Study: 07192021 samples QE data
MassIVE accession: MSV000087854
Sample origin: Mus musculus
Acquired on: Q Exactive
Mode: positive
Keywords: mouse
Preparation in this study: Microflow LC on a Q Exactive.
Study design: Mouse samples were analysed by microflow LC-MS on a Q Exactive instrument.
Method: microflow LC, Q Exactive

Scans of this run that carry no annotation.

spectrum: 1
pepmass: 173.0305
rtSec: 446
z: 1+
mass_to_charge: [150.0144,122.0194,132.0038,99.0034]
i: [100,63,46,10]

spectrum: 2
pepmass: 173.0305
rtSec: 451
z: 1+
mass_to_charge: [150.0144,122.0194,132.0038,99.0034]
i: [100,60,43,8]

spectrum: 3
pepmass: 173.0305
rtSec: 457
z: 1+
mass_to_charge: [150.0145,122.0194,132.0038,99.0034,173.0306]
i: [100,61,44,8,4]

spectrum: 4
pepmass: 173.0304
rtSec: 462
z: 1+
mass_to_charge: [150.0144,122.0194,132.0038,99.0034,173.0305]
i: [100,57,45,10,5]

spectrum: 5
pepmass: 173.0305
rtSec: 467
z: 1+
mass_to_charge: [150.0144,122.0194,132.0037,99.0034,173.0307]
i: [100,60,42,9,4]

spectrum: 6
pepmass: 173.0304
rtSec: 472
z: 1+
mass_to_charge: [150.0144,122.0194,132.0038,99.0034,173.0305]
i: [100,57,46,9,4]

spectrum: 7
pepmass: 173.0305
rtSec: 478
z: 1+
mass_to_charge: [150.0145,122.0194,132.0038,99.0034]
i: [100,57,41,8]

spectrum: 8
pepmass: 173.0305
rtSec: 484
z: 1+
mass_to_charge: [150.0144,122.0194,132.0038,99.0034,173.0306]
i: [100,66,44,9,4]

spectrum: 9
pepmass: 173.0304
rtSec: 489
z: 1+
mass_to_charge: [150.0144,122.0194,132.0037,99.0034,173.0303]
i: [100,55,42,9,5]

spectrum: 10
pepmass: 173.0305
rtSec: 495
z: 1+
mass_to_charge: [150.0143,122.0193,132.0037,99.0034]
i: [100,59,45,9]

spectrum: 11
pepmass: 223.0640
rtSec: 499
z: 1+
mass_to_charge: [199.9967,176.9808,223.0637,181.9864,194.9915,158.9713,140.9616,149.0234]
i: [100,87,31,21,9,8,5,4]

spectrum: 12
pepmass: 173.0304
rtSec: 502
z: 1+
mass_to_charge: [150.0144,122.0194,132.0037,99.0034]
i: [100,63,49,9]

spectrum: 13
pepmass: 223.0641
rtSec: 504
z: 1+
mass_to_charge: [199.9968,176.9808,223.0639,181.9863,158.9709,194.9914,149.0238,140.9620,209.0121,207.0325,91.0575,112.9669]
i: [100,91,71,17,12,11,7,7,6,5,4,4]

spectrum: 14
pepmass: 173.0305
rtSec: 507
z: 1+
mass_to_charge: [150.0144,122.0194,132.0038,99.0034,173.0304]
i: [100,61,46,9,5]

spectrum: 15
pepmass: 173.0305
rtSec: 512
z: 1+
mass_to_charge: [150.0144,122.0194,132.0038,99.0034]
i: [100,56,39,9]

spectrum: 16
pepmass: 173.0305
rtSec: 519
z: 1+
mass_to_charge: [150.0144,122.0194,132.0038,99.0034,100.1123,173.0307]
i: [100,64,45,9,5,4]

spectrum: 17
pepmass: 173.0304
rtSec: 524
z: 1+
mass_to_charge: [150.0145,122.0194,132.0038,99.0034,173.0306]
i: [100,60,43,8,4]

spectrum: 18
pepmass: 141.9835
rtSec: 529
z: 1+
mass_to_charge: [118.9676,100.9569,59.9310,113.1081,141.9842,55.0549,124.0761,60.0454]
i: [100,29,13,11,10,9,6,5]

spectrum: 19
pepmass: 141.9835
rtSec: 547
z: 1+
mass_to_charge: [118.9675,100.9571,59.9308,113.1074,141.9839]
i: [100,24,14,12,8]

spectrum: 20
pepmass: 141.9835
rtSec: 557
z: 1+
mass_to_charge: [118.9675,100.9572,113.1077,59.9308,123.0624,82.9586]
i: [100,31,17,13,6,6]

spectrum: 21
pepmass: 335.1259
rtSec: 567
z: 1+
mass_to_charge: [335.1258,161.1499]
i: [100,7]

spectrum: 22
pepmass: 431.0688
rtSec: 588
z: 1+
mass_to_charge: [91.0575,344.9767,73.0472,415.0365,114.0736]
i: [100,53,53,14,6]

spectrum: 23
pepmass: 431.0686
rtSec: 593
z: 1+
mass_to_charge: [91.0575,344.9768,73.0471,415.0370,367.9878,74.0967,277.3475,298.1526,369.2228,114.0737]
i: [100,55,46,11,6,5,4,4,4,4]

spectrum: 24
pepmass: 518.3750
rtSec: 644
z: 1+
mass_to_charge: [361.1933,305.1316,417.2562,473.3168,249.0671,233.9860,53.0014]
i: [100,42,37,32,12,9,6]

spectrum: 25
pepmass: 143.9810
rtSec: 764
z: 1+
mass_to_charge: [79.0181,88.0233,70.0129,91.0280,120.9650,56.9653,80.0161]
i: [100,43,24,14,14,13,7]

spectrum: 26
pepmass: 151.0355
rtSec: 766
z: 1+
mass_to_charge: [87.0042,113.9639,128.0194,98.0137,131.9744,100.0244,110.0201,77.9989,112.9669,110.0088,96.0094,99.0136,105.0036,82.0141,146.0299]
i: [100,92,52,26,23,22,17,14,14,11,9,8,7,7,4]

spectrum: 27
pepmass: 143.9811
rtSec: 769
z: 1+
mass_to_charge: [79.0182,70.0130,88.0233,91.0280,56.9653,80.0161]
i: [100,34,32,13,13,7]

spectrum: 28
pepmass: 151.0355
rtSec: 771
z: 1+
mass_to_charge: [87.0042,113.9638,128.0194,100.0244,131.9744,110.0201,77.9990,98.0137,110.0089,105.0034,112.9669,96.0094,82.0141,99.0139]
i: [100,89,62,26,23,16,15,15,11,10,9,8,8,7]

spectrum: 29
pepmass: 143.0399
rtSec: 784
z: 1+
mass_to_charge: [79.0181,70.0129,88.0233,56.9653,61.0077]
i: [100,57,14,8,6]

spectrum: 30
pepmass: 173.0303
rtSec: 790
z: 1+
mass_to_charge: [150.0144,122.0194,132.0037,99.0033]
i: [100,61,44,8]

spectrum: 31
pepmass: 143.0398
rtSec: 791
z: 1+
mass_to_charge: [79.0181,70.0129,88.0233,56.9653,120.0237,61.0077]
i: [100,42,24,7,5,5]

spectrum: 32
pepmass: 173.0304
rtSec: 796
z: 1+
mass_to_charge: [150.0144,122.0194,132.0038,99.0034,149.9406]
i: [100,56,44,8,4]

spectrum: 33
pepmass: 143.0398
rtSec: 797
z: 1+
mass_to_charge: [79.0182,70.0130,88.0233,56.9654,120.0237]
i: [100,40,25,9,6]

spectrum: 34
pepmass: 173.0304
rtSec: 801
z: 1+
mass_to_charge: [150.0144,122.0194,132.0038,99.0034,149.9407]
i: [100,60,43,9,4]

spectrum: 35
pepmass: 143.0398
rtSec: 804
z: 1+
mass_to_charge: [79.0181,70.0129,88.0233,120.0237,56.9653]
i: [100,35,32,10,9]

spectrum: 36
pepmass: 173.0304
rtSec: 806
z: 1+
mass_to_charge: [150.0144,122.0194,132.0038,99.0034,149.9406]
i: [100,59,44,9,5]

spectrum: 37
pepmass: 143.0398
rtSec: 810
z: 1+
mass_to_charge: [79.0181,88.0233,70.0130,120.0238,56.9654]
i: [100,37,29,14,7]

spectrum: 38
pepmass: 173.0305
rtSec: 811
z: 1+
mass_to_charge: [150.0145,122.0194,132.0038,99.0035,149.9407]
i: [100,60,46,9,4]

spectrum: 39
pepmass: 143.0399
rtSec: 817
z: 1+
mass_to_charge: [79.0182,88.0233,70.0130,120.0238,56.9654]
i: [100,37,29,16,9]

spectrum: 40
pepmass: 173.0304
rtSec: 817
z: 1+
mass_to_charge: [150.0144,122.0194,132.0038,99.0034,149.9407]
i: [100,58,44,8,5]
